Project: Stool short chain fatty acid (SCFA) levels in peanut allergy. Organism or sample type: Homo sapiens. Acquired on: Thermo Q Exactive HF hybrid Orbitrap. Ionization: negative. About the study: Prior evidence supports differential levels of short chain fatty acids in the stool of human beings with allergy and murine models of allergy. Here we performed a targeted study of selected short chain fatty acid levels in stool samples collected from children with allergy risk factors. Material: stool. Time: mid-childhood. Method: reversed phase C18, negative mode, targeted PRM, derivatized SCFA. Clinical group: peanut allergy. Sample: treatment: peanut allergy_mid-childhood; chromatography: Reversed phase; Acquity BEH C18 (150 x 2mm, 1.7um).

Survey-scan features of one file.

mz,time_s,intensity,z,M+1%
308.1566,549,1.6e4,-,-
167.8360,549,1.3e4,-,-
283.1345,549,6.9e3,-,-
344.0491,549,6.1e3,-,-
267.8482,549,5.9e3,-,-
372.1572,549,3.7e3,-,-
325.1118,549,1.2e4,-,-
196.9461,549,1.1e4,-,-
309.8567,549,9.2e3,-,-
246.1578,549,5.5e3,-,-
325.9014,549,1.0e4,-,-
358.1477,549,8.7e3,-,-
285.9738,549,6.5e3,-,-
193.9317,549,6.1e3,-,-
243.1480,549,5.7e3,-,-
385.8741,549,4.0e3,-,-
235.9951,549,3.7e3,-,-
182.8995,550,1.0e4,-,-
181.0157,550,5.2e3,-,-
222.0519,550,4.5e3,-,-
196.9464,550,9.2e3,-,-
314.8743,550,7.1e3,-,-
207.0508,550,3.7e3,-,-
262.0472,550,9.0e3,-,-
287.9128,550,4.4e3,-,-
230.9088,550,4.1e3,-,-
255.8818,550,4.0e3,-,-
237.9076,550,4.0e3,-,-
324.1760,550,1.9e4,-,-
453.2864,550,1.3e4,1,34
377.8442,550,5.5e3,-,-
381.1358,550,3.9e3,-,-
438.1691,551,7.6e3,-,-
198.0789,551,4.1e3,-,-
443.0962,551,1.9e4,1,20
320.8911,551,1.6e4,-,-
436.8775,551,8.4e3,-,-
407.2808,551,5.7e3,-,-
262.8514,551,3.9e3,-,-
415.1378,551,8.8e3,-,-
298.9436,551,5.0e3,-,-
341.1608,551,4.4e3,-,-
411.1853,551,4.3e3,-,-
285.1169,551,3.9e3,-,-
196.8849,551,3.7e3,-,-
365.8894,552,5.2e3,-,-
329.8388,552,1.0e4,-,-
235.8612,552,8.3e3,-,-
160.9347,552,7.5e3,-,-
238.1088,552,4.5e3,-,-
311.1327,552,2.1e4,-,-
287.9058,552,8.1e3,-,-
282.1098,552,4.3e3,-,-
408.2244,552,1.5e4,-,-
332.9951,552,1.3e4,-,-
296.9978,552,1.1e4,-,-
334.9929,552,7.7e3,-,-
234.9342,552,4.8e3,-,-
299.1000,553,2.2e4,-,-
312.1724,553,1.4e4,-,-
386.8628,553,5.0e3,-,-
264.9095,553,4.8e3,-,-
237.1011,553,6.8e3,-,-
304.0918,553,4.4e3,-,-
355.1225,553,6.8e3,-,-
157.8717,554,7.5e3,-,-
174.9965,554,7.1e3,-,-
433.8371,554,5.3e3,-,-
299.1493,554,5.2e3,-,-
181.9169,554,4.4e3,-,-
356.8883,554,3.7e3,-,-
339.1101,554,1.1e4,-,-
327.1805,554,7.8e3,-,-
207.9840,554,4.4e3,-,-
411.8552,554,6.4e3,-,-
255.8222,554,4.5e3,-,-
379.9224,554,4.0e3,-,-
180.9301,554,5.4e3,-,-
448.0423,555,1.5e4,-,-
337.0574,556,2.3e4,-,-
321.1767,556,2.0e4,-,-
393.1723,556,1.8e4,-,-
464.8789,556,1.6e4,-,-
308.9165,556,2.1e4,-,-
348.0894,556,1.9e4,-,-
362.8759,556,1.8e4,-,-
355.0866,556,1.8e4,-,-
339.0530,556,1.4e4,-,-
235.8617,556,1.3e4,-,-
456.0757,557,1.9e4,-,-
232.7639,557,1.7e4,-,-
246.8863,557,1.7e4,-,-
243.9472,557,1.7e4,-,-
176.9597,557,1.6e4,-,-
185.9155,557,1.5e4,-,-
289.1539,557,2.2e4,-,-
386.0890,557,1.7e4,-,-
343.0544,558,2.0e4,-,-
381.1358,558,1.9e4,-,-
377.2397,558,1.8e4,-,-
309.1539,558,1.8e4,-,-
442.8944,558,1.8e4,-,-
317.9516,558,1.4e4,-,-
354.0788,558,2.0e4,-,-
353.1294,558,1.9e4,-,-
232.9318,558,1.7e4,-,-
245.0249,558,1.6e4,-,-
259.9341,558,1.5e4,-,-
201.9057,558,1.3e4,-,-
199.8990,558,1.2e4,-,-
306.1439,559,2.2e4,-,-
256.9552,559,1.8e4,-,-
327.9742,559,1.5e4,-,-
448.0421,559,1.4e4,-,-
230.7661,559,1.4e4,-,-
301.9184,559,1.2e4,-,-
340.0389,559,9.2e3,-,-
240.9288,559,2.1e4,-,-
327.9215,559,1.0e4,-,-
253.9551,559,1.5e4,-,-
314.8743,559,8.0e3,-,-
334.9118,559,8.0e3,-,-
282.9538,559,7.9e3,-,-
254.9265,559,7.3e3,-,-
248.9186,559,6.7e3,-,-
190.8879,559,5.6e3,-,-
252.0125,560,1.1e4,-,-
182.8994,560,9.7e3,-,-
297.9008,560,7.9e3,-,-
488.8291,560,7.7e3,-,-
215.1286,560,9.2e3,-,-
453.2866,560,9.1e3,-,-
250.8875,560,9.0e3,-,-
275.9063,560,6.8e3,-,-
196.9757,560,6.6e3,-,-
237.8976,560,5.4e3,-,-
342.8252,560,4.7e3,-,-
268.8687,560,3.9e3,-,-
199.9209,560,1.4e4,-,-
229.8742,560,9.5e3,-,-
213.0150,560,8.9e3,-,-
237.1012,560,8.3e3,-,-
250.1449,560,8.0e3,-,-
202.9180,560,5.9e3,-,-
182.9880,560,5.2e3,-,-
265.1481,560,5.1e3,-,-
286.9124,560,4.6e3,-,-
359.8715,561,7.4e3,-,-
327.8596,561,5.7e3,-,-
222.0883,561,9.6e3,-,-
264.9095,561,5.7e3,-,-
261.9198,561,4.2e3,-,-
332.9951,561,1.4e4,-,-
304.0919,561,5.8e3,-,-
361.1298,561,4.3e3,-,-
204.9365,561,4.1e3,-,-
299.0999,561,2.2e4,-,-
274.0781,561,9.6e3,-,-
351.1006,561,9.5e3,-,-
334.9930,561,9.1e3,-,-
282.1098,561,7.8e3,-,-
157.8716,561,7.4e3,-,-
315.1241,562,1.4e4,-,-
286.9084,562,1.0e4,-,-
267.9089,562,9.6e3,-,-
433.8717,562,8.0e3,-,-
327.1917,562,6.6e3,-,-
311.9347,562,6.1e3,-,-
225.9155,562,5.3e3,-,-
295.8819,562,4.1e3,-,-
187.8883,562,4.1e3,-,-
361.2025,562,5.4e3,-,-
168.0295,562,4.5e3,-,-
444.8915,562,4.4e3,-,-
329.8388,562,1.1e4,-,-
343.1588,562,8.9e3,-,-
187.9413,562,8.2e3,-,-
184.8892,562,4.8e3,-,-
171.8311,562,4.4e3,-,-
313.1655,562,8.3e3,-,-
318.8752,562,7.7e3,-,-
304.9178,562,7.3e3,-,-
321.9039,562,6.9e3,-,-
468.8972,562,6.9e3,-,-
196.9407,562,6.9e3,-,-
323.9096,562,6.4e3,-,-
273.1710,562,6.4e3,-,-
440.1816,562,5.3e3,-,-
154.8976,562,4.1e3,-,-
274.8858,562,3.9e3,-,-
241.8921,563,1.2e4,-,-
245.0940,563,8.0e3,-,-
339.1426,563,6.1e3,-,-
219.9310,563,4.0e3,-,-
152.0344,563,3.8e3,-,-
241.8825,563,1.2e4,-,-
293.8851,563,9.8e3,-,-
174.9961,563,6.8e3,-,-
235.8632,563,6.6e3,-,-
327.1275,563,5.0e3,-,-
271.1555,563,6.3e3,-,-
343.2169,563,5.9e3,-,-
411.8551,563,5.1e3,-,-
188.9326,563,5.0e3,-,-
244.9479,563,4.5e3,-,-
185.0062,563,3.8e3,-,-
287.9130,563,3.7e3,-,-
215.9299,564,1.4e4,-,-
217.9279,564,1.4e4,-,-
420.8416,564,1.3e4,-,-
247.9237,564,1.1e4,-,-
235.9898,564,1.0e4,-,-
365.8894,564,5.2e3,-,-
181.0155,564,4.8e3,-,-
307.8752,564,4.1e3,-,-
207.9838,564,3.8e3,-,-
466.8744,564,3.8e3,-,-
265.9108,564,1.9e4,-,-
215.8682,564,1.4e4,-,-
153.9324,564,7.4e3,-,-
154.9320,564,3.9e3,-,-
402.1866,564,1.4e4,-,-
217.8653,564,9.2e3,-,-
226.1528,564,5.2e3,-,-
314.8510,564,3.9e3,-,-
355.8621,564,3.8e3,-,-
280.8985,565,1.3e4,-,-
207.8364,565,1.1e4,-,-
321.1571,565,9.8e3,-,-
265.8901,565,9.0e3,-,-
213.9108,565,8.3e3,-,-
370.8868,565,6.7e3,-,-
305.9180,565,6.6e3,-,-
369.9059,565,6.3e3,-,-
341.1430,565,6.2e3,-,-
369.8613,565,4.9e3,-,-
324.8591,565,4.4e3,-,-
186.9138,565,3.8e3,-,-
435.1501,565,3.7e3,-,-
298.8875,565,5.7e3,-,-
341.2073,565,4.6e3,-,-
170.8325,565,3.8e3,-,-
156.9245,565,3.8e3,-,-
361.8726,565,1.2e4,-,-
427.9707,565,4.4e3,-,-
320.8714,565,3.9e3,-,-
449.0159,565,9.2e3,-,-
257.9087,565,7.4e3,-,-
477.0111,565,6.8e3,-,-
425.1622,565,6.1e3,-,-
257.8193,565,5.3e3,-,-
435.0442,565,4.7e3,-,-
230.9089,565,4.7e3,-,-
166.9260,565,4.3e3,-,-
332.0772,566,1.6e4,-,-
464.9550,566,6.8e3,-,-
467.0549,566,6.6e3,-,-
476.0026,566,5.9e3,-,-
334.1411,566,5.0e3,-,-
433.8370,566,4.3e3,-,-
430.9762,566,4.3e3,-,-
325.8624,566,8.2e3,-,-
157.8716,566,7.2e3,-,-
426.9629,566,7.1e3,-,-
466.9526,566,6.7e3,-,-
428.9788,566,6.3e3,-,-
310.8624,566,5.0e3,-,-
428.9609,566,5.7e3,-,-
262.8514,566,4.3e3,-,-
239.1288,566,3.7e3,-,-
167.8360,567,1.2e4,-,-
173.0812,567,8.1e3,-,-
386.8628,567,5.6e3,-,-
169.8329,567,9.8e3,-,-
265.8512,567,7.7e3,-,-
157.8715,567,6.3e3,-,-
205.8394,567,1.0e4,-,-
171.0656,567,1.0e4,-,-
309.8567,567,9.8e3,-,-
418.1626,567,5.3e3,-,-
383.2081,567,4.8e3,-,-
417.1172,567,4.6e3,-,-
171.8313,567,3.9e3,-,-
189.9206,568,8.9e3,-,-
163.8966,568,8.8e3,-,-
366.1441,568,8.8e3,-,-
299.1599,568,6.3e3,-,-
157.8712,568,5.8e3,-,-
240.9109,568,5.8e3,-,-
431.1325,568,5.7e3,-,-
243.9470,568,1.0e4,-,-
182.9767,568,8.0e3,-,-
230.8999,568,5.3e3,-,-
355.1120,568,4.5e3,-,-
157.0862,568,4.3e3,-,-
490.0971,568,7.7e3,-,-
340.2036,568,6.8e3,-,-
372.1571,568,5.3e3,-,-
363.0955,568,4.6e3,-,-
295.8819,568,3.8e3,-,-
414.0924,569,1.4e4,-,-
459.1277,569,9.6e3,-,-
433.1283,569,7.8e3,-,-
273.9236,569,4.6e3,-,-
253.1446,569,4.4e3,-,-
336.0762,569,4.3e3,-,-
495.0889,569,1.2e4,-,-
368.0867,569,9.0e3,-,-
221.9026,569,6.8e3,-,-
463.0781,569,6.6e3,-,-
396.9898,569,5.9e3,-,-
209.9187,569,5.5e3,-,-
180.9291,569,5.2e3,-,-
324.8824,569,4.4e3,-,-
181.9466,569,4.0e3,-,-
185.0426,569,3.7e3,-,-
371.1536,569,2.3e4,-,-
235.8612,569,9.8e3,-,-
399.9202,569,9.7e3,-,-
160.9347,569,9.2e3,-,-
282.9499,569,8.0e3,-,-
229.1444,569,4.4e3,-,-
261.8926,569,4.4e3,-,-
337.2024,569,3.8e3,-,-
154.9274,570,1.1e4,-,-
364.8782,570,5.2e3,-,-
176.9224,570,5.1e3,-,-
438.8743,570,4.9e3,-,-
309.8704,570,4.8e3,-,-
436.8774,570,1.0e4,-,-
307.8908,570,9.9e3,-,-
372.9024,570,7.3e3,-,-
150.9820,570,7.0e3,-,-
292.9092,570,6.1e3,-,-
210.9161,570,5.0e3,-,-
277.1844,570,1.4e4,-,-
193.9317,570,6.9e3,-,-
174.9973,570,5.6e3,-,-
320.8911,571,1.7e4,-,-
355.1587,571,1.4e4,-,-
257.9189,571,1.1e4,-,-
227.1289,571,9.9e3,-,-
403.8786,571,9.6e3,-,-
376.9040,571,7.2e3,-,-
363.9882,571,1.5e4,-,-
174.9140,571,6.8e3,-,-
365.9850,572,2.0e4,-,-
376.0140,572,2.0e4,-,-
414.0303,572,2.3e4,-,-
186.9289,572,1.7e4,-,-
375.0983,572,1.7e4,-,-
225.1436,572,1.3e4,-,-
387.0540,572,1.1e4,-,-
450.0379,573,2.1e4,-,-
411.0315,573,1.6e4,-,-
362.9414,573,2.0e4,-,-
380.0511,573,1.9e4,-,-
228.9636,573,1.6e4,-,-
333.0159,573,1.6e4,-,-
442.0044,573,1.6e4,-,-
176.9514,573,1.5e4,-,-
400.9098,573,1.4e4,-,-
303.1164,573,1.4e4,-,-
152.0457,573,2.3e4,-,-
349.0490,573,2.1e4,-,-
315.1394,574,2.4e4,-,-
196.1166,574,2.0e4,-,-
282.1097,574,1.9e4,-,-
230.7665,574,1.9e4,-,-
489.1936,574,1.5e4,-,-
403.8787,574,1.4e4,-,-
322.9044,574,1.0e4,-,-
274.0783,575,2.4e4,-,-
232.7637,575,1.7e4,-,-
237.1012,575,1.8e4,-,-
329.2337,575,1.5e4,-,-
359.1540,575,1.5e4,-,-
332.9950,575,7.5e3,-,-
309.8797,575,7.3e3,-,-
226.9275,576,7.1e3,-,-
190.9467,576,6.6e3,-,-
270.0890,576,5.6e3,-,-
228.9602,576,5.5e3,-,-
370.0660,576,5.2e3,-,-
188.9326,576,4.7e3,-,-
238.1113,576,4.1e3,-,-
302.1080,576,1.1e4,-,-
150.9336,576,5.0e3,-,-
492.8059,576,3.8e3,-,-
215.1286,576,7.3e3,-,-
200.9328,576,5.4e3,-,-
329.1267,577,9.4e3,-,-
308.1566,577,4.3e3,-,-
290.8989,577,4.1e3,-,-
248.9000,577,3.9e3,-,-
183.9125,577,5.9e3,-,-
201.9320,577,5.5e3,-,-
287.1292,577,3.9e3,-,-
461.1597,577,3.8e3,-,-
227.1287,577,8.6e3,-,-
